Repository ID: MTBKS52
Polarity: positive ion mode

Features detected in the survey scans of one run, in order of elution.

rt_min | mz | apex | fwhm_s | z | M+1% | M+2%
17.21 | 466.443 | 3.7e1 | 3 | - | - | -
17.22 | 532.479 | 9.4e1 | 4 | - | - | -
17.22 | 469.918 | 6.9e1 | 4 | - | - | -
17.22 | 535.496 | 6.3e1 | 5 | - | - | -
17.24 | 504.448 | 5.3e1 | 6 | - | - | -
17.25 | 484.483 | 7.7e1 | 6 | - | - | -
17.25 | 501.390 | 3.2e1 | 5 | - | - | -
17.26 | 838.836 | 8.8e1 | 12 | - | - | -
17.26 | 756.707 | 4.5e1 | 3 | - | - | -
17.26 | 505.446 | 3.5e1 | 6 | - | - | -
17.26 | 102.091 | 2.2e1 | 4 | - | - | -
17.27 | 523.499 | 7.9e1 | 6 | - | - | -
17.27 | 525.511 | 7.0e1 | 3 | - | - | -
17.27 | 483.482 | 3.1e1 | 4 | - | - | -
17.28 | 492.456 | 7.0e1 | 9 | - | - | -
17.28 | 406.338 | 5.5e1 | 4 | - | - | -
17.28 | 186.148 | 2.7e1 | 5 | - | - | -
17.28 | 716.684 | 7.6e1 | 4 | - | - | -
17.28 | 511.477 | 4.4e1 | 6 | - | - | -
17.28 | 338.322 | 3.5e1 | 4 | - | - | -
17.29 | 655.574 | 5.7e1 | 2 | - | - | -
17.29 | 129.991 | 5.4e1 | 14 | - | - | -
17.29 | 146.981 | 4.1e1 | 9 | - | - | -
17.30 | 583.583 | 8.7e1 | 4 | - | - | -
17.30 | 739.690 | 2.9e1 | 4 | - | - | -
17.31 | 764.545 | 6.6e1 | 4 | - | - | -
17.31 | 486.494 | 3.9e1 | 6 | - | - | -
17.32 | 684.636 | 8.1e1 | 4 | - | - | -
17.32 | 294.940 | 2.5e1 | 6 | - | - | -
17.33 | 640.643 | 9.0e1 | 4 | - | - | -
17.33 | 518.460 | 6.2e1 | 7 | - | - | -
17.33 | 877.818 | 4.1e1 | 8 | - | - | -
17.34 | 702.663 | 9.0e1 | 4 | - | - | -
17.34 | 694.708 | 7.6e1 | 11 | - | - | -
17.34 | 571.569 | 4.9e1 | 4 | - | - | -
17.34 | 495.459 | 4.2e1 | 5 | - | - | -
17.35 | 1302.287 | 4.6e1 | 8 | - | - | -
17.36 | 974.840 | 5.9e1 | 4 | - | - | -
17.36 | 102.087 | 3.1e1 | 4 | - | - | -
17.37 | 715.645 | 4.4e1 | 5 | - | - | -
